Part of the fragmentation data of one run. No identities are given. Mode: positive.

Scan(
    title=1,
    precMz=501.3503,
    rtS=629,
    mz=[114.056, 168.897, 184.886, 226.952, 227.953, 244.073, 252.876, 287.161, 290.153, 300.985, 319.144, 352.015, 362.927, 375.088, 375.207, 388.853, 399.240, 411.328, 437.240, 440.197, 457.269, 458.134, 463.306, 471.258, 498.814, 499.309, 499.346, 499.363],
    int=[206, 163, 156, 999, 282, 203, 181, 167, 188, 163, 188, 156, 282, 152, 177, 177, 167, 156, 156, 159, 152, 167, 159, 174, 243, 214, 257, 235]
)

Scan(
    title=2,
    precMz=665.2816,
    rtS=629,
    mz=[144.072, 158.963, 207.105, 209.149, 226.954, 248.118, 253.079, 261.105, 277.073, 305.131, 337.241, 362.920, 438.254, 450.259, 509.328, 531.227, 549.288, 559.268, 560.272, 561.271, 587.260, 588.262, 589.264, 593.320, 633.313, 634.347, 663.403, 663.473],
    int=[232, 426, 167, 160, 471, 160, 170, 167, 160, 177, 232, 307, 170, 351, 164, 181, 276, 999, 378, 177, 259, 389, 160, 164, 256, 164, 239, 235]
)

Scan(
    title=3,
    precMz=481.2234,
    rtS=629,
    mz=[148.074, 171.037, 171.941, 186.054, 187.079, 215.070, 222.194, 226.956, 227.135, 243.123, 257.038, 275.106, 342.258, 348.879, 407.203, 414.312, 419.324, 437.330, 438.345, 439.292, 441.297, 442.287, 444.306, 459.306, 461.283, 465.322, 478.103, 478.455],
    int=[234, 174, 191, 178, 162, 272, 153, 162, 153, 234, 208, 166, 174, 162, 200, 183, 174, 315, 162, 183, 999, 149, 166, 153, 255, 259, 162, 166]
)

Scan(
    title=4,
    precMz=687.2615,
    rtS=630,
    mz=[226.946, 362.923, 405.127, 483.220, 509.193, 537.219, 541.222, 542.222, 555.238, 556.241, 557.249, 558.252, 559.275, 581.233, 587.265, 599.254, 600.267, 619.320, 641.283, 642.277, 655.281, 656.294, 657.298, 658.300, 683.428, 684.436, 684.638, 685.442],
    int=[138, 162, 162, 147, 415, 326, 845, 467, 211, 750, 234, 145, 209, 138, 200, 475, 222, 136, 136, 232, 375, 999, 564, 311, 343, 462, 181, 198]
)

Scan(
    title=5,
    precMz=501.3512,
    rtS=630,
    mz=[109.105, 134.101, 158.965, 184.897, 198.072, 226.950, 227.952, 228.989, 252.876, 294.319, 294.935, 294.985, 311.300, 320.109, 324.230, 357.158, 359.132, 362.922, 369.281, 403.309, 433.294, 435.891, 437.233, 442.299, 463.794, 498.280, 498.311, 498.386],
    int=[344, 401, 426, 360, 377, 999, 393, 360, 483, 393, 917, 369, 377, 385, 344, 418, 377, 729, 385, 377, 336, 336, 901, 385, 491, 393, 344, 393]
)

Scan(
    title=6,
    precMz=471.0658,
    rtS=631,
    mz=[113.055, 116.052, 161.016, 171.037, 172.117, 173.016, 173.114, 174.022, 192.066, 213.050, 216.088, 227.060, 265.969, 275.105, 298.151, 325.166, 336.932, 396.300, 419.764, 427.282, 435.268, 451.315, 452.316, 468.119, 469.166, 469.248, 469.325, 469.384],
    int=[64, 170, 121, 95, 99, 481, 71, 167, 92, 106, 64, 64, 64, 80, 81, 78, 73, 64, 85, 74, 68, 318, 227, 64, 67, 80, 999, 393]
)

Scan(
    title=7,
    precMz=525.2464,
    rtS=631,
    mz=[117.999, 184.889, 186.975, 195.068, 198.109, 215.127, 226.943, 227.084, 239.137, 259.154, 263.147, 329.124, 353.289, 444.239, 447.343, 455.258, 481.270, 486.365, 490.824, 493.296, 495.348, 522.349, 522.582, 523.211, 523.291, 523.325, 523.359, 523.369],
    int=[388, 309, 331, 331, 654, 309, 446, 367, 352, 323, 381, 374, 446, 338, 359, 395, 475, 467, 309, 482, 309, 345, 999, 323, 403, 431, 345, 453]
)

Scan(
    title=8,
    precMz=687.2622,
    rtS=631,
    mz=[483.213, 509.192, 510.196, 537.221, 538.233, 539.238, 541.219, 542.223, 555.234, 556.241, 557.247, 558.252, 559.266, 581.253, 583.261, 584.271, 587.260, 599.261, 600.266, 609.252, 610.251, 611.260, 643.282, 655.288, 656.294, 657.299, 658.304, 684.436],
    int=[90, 489, 208, 137, 160, 126, 999, 376, 215, 589, 218, 98, 114, 187, 140, 122, 100, 285, 146, 123, 110, 113, 104, 426, 730, 521, 341, 126]
)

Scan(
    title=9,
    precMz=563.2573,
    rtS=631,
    mz=[158.960, 262.142, 282.096, 284.127, 421.237, 433.198, 434.245, 435.254, 436.255, 447.216, 448.215, 461.230, 462.237, 475.256, 506.228, 507.271, 517.262, 518.271, 520.303, 532.246, 533.255, 534.258, 535.276, 535.302, 536.305, 548.276, 561.284, 561.395],
    int=[132, 161, 104, 127, 106, 238, 258, 325, 284, 586, 121, 433, 238, 121, 138, 291, 196, 193, 143, 106, 185, 139, 999, 720, 397, 107, 715, 121]
)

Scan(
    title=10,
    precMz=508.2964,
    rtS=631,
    mz=[121.062, 124.082, 173.086, 175.112, 230.040, 256.260, 257.306, 271.314, 293.160, 313.283, 320.223, 338.276, 373.214, 403.321, 437.239, 437.276, 438.308, 441.291, 442.044, 465.282, 489.446, 504.325, 505.343, 505.399, 505.550, 505.769, 506.370, 506.435],
    int=[490, 410, 540, 609, 840, 430, 400, 490, 400, 420, 440, 490, 460, 420, 999, 440, 420, 620, 420, 420, 450, 529, 559, 480, 580, 440, 430, 480]
)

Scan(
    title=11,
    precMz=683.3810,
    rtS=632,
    mz=[358.065, 481.203, 482.213, 483.213, 508.195, 509.194, 510.198, 528.239, 537.223, 538.230, 541.222, 542.223, 555.236, 556.243, 571.223, 583.269, 584.279, 595.240, 599.255, 609.239, 611.260, 641.281, 642.284, 643.293, 655.287, 656.296, 657.301, 658.305],
    int=[91, 116, 93, 140, 98, 309, 242, 114, 116, 85, 805, 140, 323, 340, 96, 102, 138, 84, 404, 139, 110, 87, 93, 129, 360, 999, 441, 181]
)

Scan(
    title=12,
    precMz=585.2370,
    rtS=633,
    mz=[95.079, 164.102, 177.140, 250.004, 252.880, 312.935, 314.909, 321.175, 332.168, 358.273, 385.307, 428.212, 447.896, 459.358, 464.987, 502.388, 517.339, 538.230, 542.218, 544.138, 551.826, 553.338, 569.228, 581.843, 582.342, 582.392, 583.270, 583.331],
    int=[464, 464, 444, 484, 505, 515, 505, 454, 434, 454, 434, 444, 727, 424, 535, 474, 454, 474, 454, 424, 494, 505, 434, 434, 424, 999, 827, 888]
)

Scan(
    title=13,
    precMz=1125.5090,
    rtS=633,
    mz=[226.956, 430.916, 535.317, 561.290, 562.293, 563.301, 564.304, 565.305, 566.305, 566.892, 567.379, 586.286, 587.298, 687.313],
    int=[19, 13, 10, 19, 178, 999, 384, 111, 14, 16, 11, 16, 11, 14]
)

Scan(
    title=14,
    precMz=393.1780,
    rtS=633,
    mz=[115.072, 123.074, 123.098, 126.933, 149.026, 150.122, 152.154, 170.907, 181.124, 211.096, 226.947, 254.975, 276.891, 313.171, 326.078, 331.331, 333.347, 391.343],
    int=[962, 708, 727, 636, 781, 636, 799, 999, 636, 927, 818, 690, 763, 727, 999, 944, 745, 962]
)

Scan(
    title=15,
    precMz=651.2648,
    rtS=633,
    mz=[127.036, 130.161, 133.104, 268.164, 362.927, 399.300, 463.212, 477.232, 478.231, 550.261, 551.252, 561.279, 562.286, 563.264, 564.265, 565.276, 577.284, 578.290, 579.290, 580.294, 585.281, 586.287, 624.279, 631.685, 633.309, 634.309, 648.360, 649.453],
    int=[61, 71, 68, 65, 89, 64, 142, 165, 199, 64, 82, 217, 65, 175, 94, 72, 123, 999, 402, 197, 491, 398, 90, 68, 101, 106, 75, 233]
)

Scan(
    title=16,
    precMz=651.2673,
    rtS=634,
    mz=[407.218, 435.217, 450.243, 463.212, 464.213, 477.228, 478.234, 479.234, 503.241, 550.256, 551.262, 560.270, 561.288, 562.283, 563.263, 564.272, 577.272, 578.289, 579.292, 580.290, 585.282, 586.281, 607.285, 607.329, 623.279, 624.287, 633.291, 649.456],
    int=[49, 61, 83, 87, 96, 230, 128, 64, 66, 78, 50, 47, 98, 76, 115, 174, 93, 999, 447, 218, 219, 102, 43, 43, 81, 48, 82, 47]
)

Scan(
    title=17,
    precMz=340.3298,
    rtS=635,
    mz=[88.077, 130.159, 135.004, 140.140, 243.911, 251.114, 259.125, 286.147, 301.206, 326.171, 338.230],
    int=[767, 624, 696, 660, 999, 945, 874, 713, 660, 767, 784]
)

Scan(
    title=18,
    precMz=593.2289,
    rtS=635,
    mz=[122.095, 123.943, 155.071, 158.963, 173.077, 175.110, 252.875, 301.125, 310.320, 388.875, 408.778, 420.237, 421.236, 450.273, 453.225, 461.235, 493.205, 502.950, 503.243, 504.249, 525.293, 527.342, 549.290, 559.466, 565.286, 590.436, 591.375, 591.490],
    int=[190, 198, 217, 217, 341, 205, 356, 209, 201, 194, 194, 260, 217, 178, 186, 318, 186, 198, 999, 310, 271, 213, 566, 190, 387, 302, 252, 186]
)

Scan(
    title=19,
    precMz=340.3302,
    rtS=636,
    mz=[177.111, 216.902, 243.088, 243.877, 338.199, 338.346],
    int=[563, 521, 591, 619, 999, 647]
)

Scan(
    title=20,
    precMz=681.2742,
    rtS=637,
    mz=[252.016, 428.204, 441.312, 465.063, 465.225, 466.229, 479.235, 480.252, 481.253, 503.241, 504.240, 521.342, 524.527, 549.282, 550.277, 575.272, 579.257, 593.273, 594.278, 595.277, 607.354, 608.295, 613.340, 677.488, 678.394, 678.431, 678.493, 679.457],
    int=[102, 201, 111, 104, 152, 189, 206, 290, 108, 191, 132, 100, 100, 427, 98, 111, 121, 999, 327, 100, 98, 111, 154, 230, 123, 104, 124, 152]
)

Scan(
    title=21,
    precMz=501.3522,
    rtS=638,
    mz=[109.101, 150.129, 158.965, 182.895, 184.889, 199.098, 220.179, 223.956, 226.950, 250.117, 275.121, 276.143, 287.154, 301.168, 315.152, 316.152, 317.181, 353.219, 361.851, 362.923, 375.255, 391.372, 432.368, 437.247, 457.274, 458.939, 459.361, 499.791],
    int=[165, 176, 315, 165, 282, 172, 241, 176, 999, 161, 227, 176, 168, 179, 201, 198, 293, 161, 165, 245, 853, 161, 183, 256, 157, 157, 179, 238]
)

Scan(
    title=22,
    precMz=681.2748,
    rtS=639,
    mz=[122.091, 160.084, 200.116, 232.896, 247.200, 252.881, 315.000, 428.203, 452.217, 454.314, 455.311, 465.227, 466.228, 480.249, 504.249, 549.286, 565.304, 575.261, 576.271, 593.271, 594.277, 596.217, 634.066, 642.077, 675.948, 677.502, 678.490, 679.485],
    int=[114, 114, 110, 125, 179, 112, 110, 184, 172, 107, 119, 484, 134, 181, 146, 244, 116, 155, 146, 999, 213, 112, 112, 146, 119, 193, 255, 231]
)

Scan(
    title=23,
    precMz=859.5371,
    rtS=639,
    mz=[158.962, 226.946, 228.021, 239.032, 246.119, 294.946, 301.089, 315.153, 316.160, 320.869, 336.927, 349.685, 357.271, 415.103, 436.407, 441.036, 441.296, 442.300, 443.307, 445.368, 457.353, 461.356, 551.495, 622.208, 785.622, 843.538, 857.488, 859.540],
    int=[25, 51, 18, 23, 21, 17, 17, 27, 17, 22, 22, 17, 20, 20, 19, 22, 999, 213, 74, 19, 25, 17, 22, 18, 20, 17, 17, 128]
)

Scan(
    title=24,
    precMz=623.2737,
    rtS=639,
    mz=[145.965, 202.046, 226.147, 226.949, 311.289, 409.289, 421.234, 448.259, 453.233, 461.231, 469.838, 476.219, 478.229, 504.239, 549.280, 550.288, 553.426, 577.281, 578.289, 591.349, 593.292, 594.277, 595.315, 597.335, 620.276, 620.374, 620.431, 621.312],
    int=[134, 143, 158, 137, 131, 143, 200, 203, 137, 140, 158, 325, 155, 197, 701, 453, 143, 999, 501, 134, 164, 155, 221, 164, 185, 134, 295, 155]
)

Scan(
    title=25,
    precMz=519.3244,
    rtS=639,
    mz=[122.095, 135.099, 164.066, 184.886, 237.141, 244.844, 270.308, 294.131, 308.907, 320.857, 338.151, 361.208, 377.102, 386.870, 415.049, 441.298, 442.295, 459.306, 463.241, 485.808, 486.299, 504.485, 505.228, 507.224, 514.243, 516.377, 517.364, 517.460],
    int=[259, 237, 270, 392, 254, 232, 237, 237, 281, 254, 254, 248, 276, 237, 265, 635, 353, 243, 248, 259, 270, 276, 265, 237, 326, 248, 999, 270]
)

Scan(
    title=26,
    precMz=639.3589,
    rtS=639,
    mz=[136.111, 158.963, 173.101, 210.108, 213.130, 217.090, 226.948, 228.138, 232.974, 255.254, 283.271, 284.265, 295.173, 311.296, 335.227, 370.429, 401.290, 406.123, 433.187, 521.285, 557.200, 562.289, 565.315, 570.309, 571.382, 623.499, 636.321, 637.340],
    int=[578, 673, 505, 578, 410, 452, 484, 442, 463, 452, 526, 494, 410, 473, 473, 536, 431, 442, 463, 484, 431, 999, 420, 505, 526, 463, 778, 568]
)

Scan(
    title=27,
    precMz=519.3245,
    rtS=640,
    mz=[108.081, 122.093, 158.960, 171.076, 196.995, 237.218, 242.915, 245.040, 261.220, 262.137, 269.903, 298.749, 371.172, 391.214, 441.296, 442.301, 444.801, 452.039, 485.284, 503.311, 516.394, 516.506, 517.215, 517.303, 517.367, 517.423, 517.496, 517.539],
    int=[155, 136, 142, 158, 167, 139, 142, 136, 136, 139, 139, 201, 164, 158, 287, 192, 145, 161, 365, 192, 278, 164, 306, 216, 999, 173, 189, 185]
)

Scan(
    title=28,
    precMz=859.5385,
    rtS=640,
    mz=[156.173, 200.071, 226.949, 254.073, 279.236, 286.143, 297.207, 315.151, 316.154, 424.120, 441.297, 441.498, 442.296, 443.297, 444.295, 457.370, 459.306, 461.353, 463.305, 464.268, 498.146, 502.204, 552.508, 562.288, 771.591, 809.341, 856.508, 859.541],
    int=[20, 21, 109, 22, 22, 19, 31, 47, 32, 20, 999, 22, 446, 86, 30, 20, 25, 24, 21, 27, 20, 20, 40, 20, 19, 21, 33, 120]
)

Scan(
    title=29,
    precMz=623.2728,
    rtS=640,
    mz=[215.060, 265.165, 282.306, 283.266, 293.146, 305.113, 329.254, 353.908, 476.222, 485.388, 490.242, 491.165, 503.238, 520.610, 521.255, 549.283, 550.283, 552.303, 567.288, 577.276, 578.277, 595.326, 609.278, 619.461, 620.416, 620.929, 621.374, 621.428],
    int=[244, 221, 244, 213, 244, 258, 253, 217, 231, 249, 213, 253, 551, 267, 235, 999, 244, 221, 271, 971, 538, 285, 231, 231, 357, 240, 226, 280]
)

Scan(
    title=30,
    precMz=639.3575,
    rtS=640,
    mz=[158.960, 170.091, 191.144, 201.167, 226.950, 232.977, 244.975, 249.222, 282.313, 283.263, 297.241, 300.164, 347.174, 365.049, 439.158, 535.294, 562.299, 573.411, 574.398, 582.302, 591.305, 595.182, 596.396, 606.398, 636.313, 637.335, 637.395, 637.446],
    int=[596, 790, 832, 735, 721, 624, 582, 804, 624, 943, 652, 596, 638, 708, 569, 569, 708, 694, 569, 624, 652, 582, 582, 860, 860, 999, 902, 846]
)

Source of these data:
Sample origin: Cyanobacteria
MS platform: maXis
Preparation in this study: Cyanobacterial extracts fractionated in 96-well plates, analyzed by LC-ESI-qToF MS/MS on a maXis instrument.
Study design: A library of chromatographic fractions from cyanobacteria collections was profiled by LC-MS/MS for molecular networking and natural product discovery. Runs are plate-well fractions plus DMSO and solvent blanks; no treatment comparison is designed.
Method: LC-ESI-qToF MS/MS, maXis
Dataset: Cyanobacteria
Accession: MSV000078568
